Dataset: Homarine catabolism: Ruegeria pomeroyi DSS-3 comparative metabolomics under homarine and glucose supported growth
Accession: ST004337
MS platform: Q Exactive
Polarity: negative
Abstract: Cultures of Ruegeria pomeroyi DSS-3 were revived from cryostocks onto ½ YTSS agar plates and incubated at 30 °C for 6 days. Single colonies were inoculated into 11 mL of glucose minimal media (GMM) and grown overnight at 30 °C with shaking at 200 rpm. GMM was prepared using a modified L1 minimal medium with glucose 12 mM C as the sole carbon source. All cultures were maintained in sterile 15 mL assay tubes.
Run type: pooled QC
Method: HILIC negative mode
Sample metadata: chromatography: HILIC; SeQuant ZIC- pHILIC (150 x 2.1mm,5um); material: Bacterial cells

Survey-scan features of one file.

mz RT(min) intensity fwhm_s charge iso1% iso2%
96.9762 14.56 1.6e5 4 - - -
118.0398 14.58 1.6e5 16 - - -
313.9308 14.58 7.1e4 102 - - -
86.0235 14.58 1.5e5 19 - - -
82.0286 14.59 2.1e5 13 - - -
90.9701 14.61 1.9e5 22 - - -
96.9761 14.62 1.5e5 2 - - -
186.0777 14.63 8.5e4 30 - - -
61.0010 14.63 6.0e4 5 - - -
173.0084 14.63 6.5e4 9 - - -
61.0173 14.64 1.7e5 2 - - -
117.9274 14.65 1.8e5 8 - - -
136.0505 14.65 1.8e5 4 - - -
61.0166 14.66 2.3e5 2 - - -
98.9478 14.66 1.2e5 8 - - -
96.9761 14.66 1.4e5 1 - - -
87.0439 14.67 6.5e4 7 - - -
148.0506 14.69 2.0e5 30 - - -
122.0348 14.69 1.8e5 3 1 6 -
121.0507 14.69 1.6e5 6 - - -
120.0555 14.69 1.9e5 4 - - -
121.0395 14.69 8.4e4 4 - - -
137.0345 14.69 6.0e4 30 - - -
61.0167 14.71 1.4e5 2 - - -
90.9701 14.71 2.0e5 6 - - -
100.9843 14.72 1.1e5 53 - - -
61.0172 14.72 1.5e5 2 - - -
96.9762 14.72 1.5e5 5 - - -
61.0006 14.72 7.2e4 12 - - -
117.9275 14.73 1.8e5 3 - - -
82.0285 14.75 1.9e5 29 - - -
97.0394 14.75 9.4e4 17 - - -
105.0446 14.75 1.9e5 16 - - -
136.0505 14.75 1.8e5 7 - - -
147.0666 14.75 8.5e4 17 - - -
90.9701 14.75 1.9e5 2 - - -
117.9274 14.76 1.8e5 3 - - -
118.0398 14.78 1.8e5 8 - - -
61.0171 14.78 6.5e4 2 - - -
75.0075 14.79 1.6e5 6 - - -
98.9477 14.80 1.4e5 2 - - -
118.9408 14.81 3.5e5 15 - - -
146.0448 14.81 3.2e5 1 - - -
136.8906 14.81 3.0e5 1 - - -
66.0085 14.81 2.7e5 1 - - -
85.9983 14.81 2.0e5 1 - - -
121.0507 14.81 2.0e5 4 - - -
105.0445 14.81 1.4e5 5 - - -
174.9365 14.81 7.6e4 2 - - -
98.9630 14.81 7.5e4 1 - - -
97.9581 14.81 7.3e4 2 - - -
102.0548 14.81 6.9e4 4 - - -
61.0166 14.81 7.1e4 2 - - -
95.9789 14.82 2.2e5 4 - - -
90.9701 14.83 2.0e5 2 - - -
117.9274 14.83 1.8e5 14 - - -
96.9761 14.83 1.4e5 4 - - -
175.0240 14.83 1.3e5 9 - - -
61.0172 14.84 9.1e4 1 - - -
61.0164 14.85 7.8e4 1 - - -
95.9789 14.87 2.4e5 30 - - -
90.9701 14.87 1.9e5 5 - - -
61.0169 14.87 8.1e4 1 - - -
118.9408 14.87 1.7e5 4 - - -
75.0075 14.88 1.6e5 6 - - -
120.0555 14.89 1.6e5 5 - - -
92.0241 14.90 2.0e5 9 1 6 -
82.0398 14.90 1.5e5 16 - - -
136.0505 14.90 1.4e5 4 1 11 -
122.0348 14.90 1.4e5 4 - - -
66.0085 14.90 1.2e5 1 - - -
61.0165 14.91 2.3e5 1 - - -
61.0166 14.93 1.1e5 1 - - -
81.0445 14.94 3.8e5 8 - - -
91.0289 14.94 3.2e5 18 - - -
105.0445 14.94 1.4e5 6 - - -
90.9701 14.96 2.1e5 4 - - -
96.9762 14.97 1.4e5 21 - - -
118.9408 14.97 1.5e5 7 - - -
61.0165 14.98 1.6e5 2 - - -
75.0075 14.98 1.6e5 5 - - -
90.9701 14.99 1.9e5 1 - - -
61.0173 15.02 1.3e5 1 - - -
61.0167 15.04 1.9e5 2 - - -
66.0085 15.05 8.7e4 3 - - -
118.9408 15.05 1.5e5 51 - - -
98.9478 15.05 1.0e5 13 - - -
117.9274 15.07 1.7e5 6 - - -
75.0075 15.09 1.8e5 10 - - -
154.9464 15.10 1.7e5 182 - - -
61.0169 15.10 1.3e5 1 - - -
76.9687 15.14 3.7e5 23 - - -
101.0595 15.15 7.3e4 61 - - -
61.0006 15.15 7.7e4 17 - - -
61.0167 15.17 8.5e4 1 - - -
81.0445 15.18 3.7e5 8 - - -
123.0552 15.18 1.1e5 3 - - -
132.0556 15.19 3.5e5 22 - - -
121.0508 15.19 1.4e5 18 - - -
105.0445 15.19 1.3e5 9 - - -
105.9881 15.19 6.0e4 4 - - -
117.9274 15.21 1.8e5 2 1 10 -
61.0173 15.21 7.5e4 2 - - -
81.0445 15.22 3.4e5 3 - - -
61.0165 15.22 8.3e4 2 - - -
205.1591 15.23 6.2e4 290 - - -
61.0166 15.26 1.1e5 1 - - -
107.0431 15.27 7.9e4 2 - - -
145.0509 15.32 3.7e5 2 - - -
66.0085 15.32 3.6e5 1 - - -
85.9983 15.32 3.4e5 1 - - -
121.0507 15.32 3.2e5 1 - - -
92.0241 15.32 2.6e5 2 - - -
136.0505 15.32 2.5e5 2 - - -
148.0506 15.32 2.4e5 2 - - -
122.0348 15.32 2.4e5 1 - - -
65.0132 15.32 2.4e5 2 - - -
163.0616 15.32 2.3e5 2 - - -
131.0352 15.32 2.2e5 2 - - -
134.0349 15.32 2.1e5 2 - - -
105.0445 15.32 2.1e5 6 - - -
68.0129 15.32 2.1e5 2 - - -
171.0667 15.32 1.9e5 1 - - -
157.0510 15.32 1.8e5 1 - - -
82.0398 15.32 1.8e5 7 - - -
75.0075 15.32 1.8e5 15 - - -
150.0663 15.32 1.8e5 2 - - -
118.0398 15.32 1.7e5 8 - - -
133.0508 15.32 1.7e5 1 - - -
110.0347 15.32 1.5e5 2 - - -
159.0667 15.32 1.4e5 2 - - -
98.9546 15.32 1.4e5 1 - - -
107.0238 15.32 1.3e5 2 - - -
61.0008 15.32 1.3e5 1 - - -
162.0664 15.32 1.2e5 1 - - -
61.0164 15.32 1.2e5 2 - - -
166.0534 15.32 1.1e5 210 - - -
189.0775 15.32 1.0e5 1 - - -
90.0085 15.32 1.0e5 1 - - -
108.0191 15.32 1.0e5 2 - - -
65.9973 15.32 1.0e5 2 - - -
138.0662 15.32 9.9e4 2 - - -
105.9882 15.32 9.7e4 5 - - -
147.0666 15.32 9.5e4 3 - - -
125.0345 15.32 8.9e4 2 - - -
177.0773 15.32 8.6e4 1 - - -
93.0081 15.32 8.4e4 2 - - -
216.9088 15.32 7.9e4 1 - - -
97.0394 15.32 7.8e4 21 - - -
111.0188 15.32 7.8e4 2 - - -
144.0556 15.32 7.5e4 3 - - -
128.0341 15.32 7.3e4 27 - - -
94.0034 15.32 7.3e4 1 - - -
202.0727 15.32 7.2e4 1 - - -
165.0184 15.32 7.1e4 1 - - -
198.0778 15.32 7.1e4 1 - - -
119.0238 15.32 7.1e4 1 - - -
172.0620 15.32 6.8e4 1 - - -
146.0713 15.32 6.7e4 1 - - -
160.0507 15.32 6.5e4 1 - - -
173.0460 15.32 6.4e4 2 - - -
72.9918 15.32 6.4e4 2 - - -
114.0184 15.32 6.3e4 4 - - -
173.0823 15.32 6.2e4 2 - - -
152.0456 15.32 6.1e4 1 - - -
67.0289 15.32 6.0e4 1 - - -
120.0555 15.33 2.3e5 7 - - -
130.0399 15.33 2.0e5 1 - - -
123.0552 15.33 1.6e5 9 - - -
175.0617 15.33 1.4e5 2 - - -
107.0431 15.33 1.4e5 2 - - -
186.0777 15.33 1.4e5 1 - - -
121.0396 15.33 1.1e5 1 - - -
149.0458 15.33 8.9e4 1 - - -
137.0345 15.33 7.2e4 5 - - -
190.0726 15.33 7.2e4 1 - - -
61.0167 15.34 1.4e5 4 - - -
91.0289 15.35 1.5e5 2 - - -
61.0173 15.35 7.4e4 5 - - -
90.9701 15.35 2.3e5 21 - - -
173.9566 15.36 6.4e4 78 - - -
117.9274 15.37 1.8e5 1 - - -
194.9392 15.37 6.3e4 122 - - -
95.9789 15.38 1.9e5 26 - - -
96.9762 15.38 1.5e5 21 - - -
90.9700 15.39 2.3e5 2 - - -
61.0165 15.40 6.5e4 2 - - -
117.9274 15.41 1.8e5 11 - - -
90.9701 15.44 2.2e5 3 - - -
61.0168 15.44 1.6e5 3 - - -
86.0235 15.45 9.6e4 40 - - -
90.9700 15.46 2.3e5 2 - - -
115.0752 15.49 1.0e5 40 - - -
61.0167 15.49 7.1e4 1 - - -
81.0445 15.50 3.2e5 10 - - -
75.0075 15.50 1.5e5 13 - - -
61.0167 15.52 1.2e5 2 - - -
76.9687 15.53 3.5e5 34 - - -
88.0027 15.55 6.3e4 44 - - -
61.0167 15.55 7.0e4 2 - - -
